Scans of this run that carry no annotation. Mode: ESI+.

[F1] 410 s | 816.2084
149.045:7 213.007:6 225.042:7 239.095:15 240.101:6 255.213:6 273.264:6 281.052:28 285.013:10 286.012:6 300.065:8 301.060:10 326.980:8 341.017:6 355.071:100 356.066:35 357.071:14 373.082:13 429.092:12 430.088:7 431.087:9 480.956:6 490.055:8 503.133:8 504.105:8 554.975:8 689.082:6 756.773:7

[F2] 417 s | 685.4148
240.900:5 376.861:6 403.274:7 457.195:12 497.272:6 513.259:38 515.060:7 558.669:8 559.523:6 569.312:24 569.332:30 569.384:8 570.313:26 571.324:10 615.544:6 625.380:100 626.382:30 627.369:8 642.436:7 647.362:14 650.532:6 661.761:6 661.932:7 663.008:7 664.055:6 664.466:6 665.471:7 683.585:6

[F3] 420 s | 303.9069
116.954:6 176.985:10 178.169:9 191.000:7 204.881:6 207.803:8 209.898:6 218.901:7 232.881:15 233.894:7 234.893:35 235.891:7 236.888:14 243.905:7 244.887:13 250.893:12 251.887:8 252.877:11 252.905:48 253.004:7 260.970:7 262.885:24 264.889:11 280.900:100 281.899:15 282.892:22 298.910:21 300.906:12

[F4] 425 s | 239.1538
89.055:100 92.975:6 107.067:4 119.086:3 125.099:4 126.061:4 133.083:63 134.089:4 151.095:6 151.998:4 155.945:4 156.930:5 158.926:4 166.094:4 174.935:11 176.981:4 177.107:7 178.106:4 178.947:4 179.952:3 183.057:6 190.946:5 191.949:4 193.120:6 193.154:4 195.116:18 197.937:3 197.958:13

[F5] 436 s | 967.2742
190.988:10 221.084:17 223.059:17 239.089:29 259.167:9 281.051:39 288.020:9 299.063:34 342.012:10 343.188:11 355.067:100 356.069:27 357.068:24 359.032:35 360.041:9 371.102:72 372.104:29 373.106:15 429.088:60 430.099:25 431.087:20 445.116:28 446.128:21 448.130:9 505.106:12 519.143:11 520.146:10 890.197:14

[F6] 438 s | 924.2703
223.065:20 224.065:12 281.052:14 285.011:18 297.082:14 299.060:19 300.060:11 341.016:8 355.069:78 356.075:21 357.070:23 358.075:9 359.028:19 371.103:100 372.104:43 373.100:20 374.099:8 429.091:59 430.096:15 431.089:17 445.117:65 446.119:17 447.115:23 448.115:10 503.116:7 519.128:9 891.224:7 924.270:19

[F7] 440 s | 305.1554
95.082:5 107.961:4 113.063:7 134.947:6 135.978:5 157.011:5 194.140:4 204.881:8 207.881:5 209.881:4 209.899:7 216.884:9 223.876:4 234.895:10 235.900:4 236.903:9 237.992:5 252.904:16 254.901:17 262.899:4 272.910:7 280.901:25 281.884:6 282.901:12 289.106:5 298.912:5 303.151:6 305.157:100

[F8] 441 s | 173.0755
96.023:5 132.972:4 133.927:11 139.971:4 158.951:4 173.076:100

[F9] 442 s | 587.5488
124.116:3 135.970:3 146.937:3 150.053:3 219.898:4 230.159:2 246.910:3 359.222:3 413.144:3 424.978:3 431.743:3 476.724:3 494.003:4 540.960:3 544.001:3 558.006:3 573.404:5 585.081:4 585.451:4 585.484:3 587.554:100

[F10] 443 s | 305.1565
92.968:4 164.975:4 168.060:4 169.961:3 180.973:3 192.887:4 193.903:3 215.868:4 216.903:4 218.869:4 221.874:3 229.986:3 234.877:3 236.886:12 238.877:3 240.885:4 252.885:8 253.907:4 254.890:3 262.891:13 264.882:3 265.881:4 280.898:15 280.936:5 281.897:5 282.889:15 298.904:3 305.157:100

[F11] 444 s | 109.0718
99.505:7 109.071:100

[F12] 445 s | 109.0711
82.053:3 97.006:3 109.071:100

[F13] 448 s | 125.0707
83.055:10 84.043:23 92.944:10 98.960:7 102.952:22 107.062:17 110.950:7 115.961:100 116.968:43 122.019:12

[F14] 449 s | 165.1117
83.052:5 109.072:4 109.085:4 123.071:3 123.089:8 124.084:33 125.083:10 127.084:3 137.103:3 147.987:4 148.085:19 165.110:100

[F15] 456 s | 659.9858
148.976:7 166.973:8 226.912:7 312.890:8 356.752:7 363.745:9 370.005:7 416.047:7 417.163:8 436.663:8 472.231:8 492.743:9 497.532:8 502.763:8 524.262:7 524.755:7 526.126:11 528.831:7 536.130:8 555.209:8 556.076:8 557.162:10 557.712:9 575.013:8 579.690:9 589.691:8 600.230:8 659.988:100

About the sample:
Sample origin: Homo sapiens
Mass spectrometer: maXis
Material: urine
Clinical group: healthy
Project: DrugMetabolism
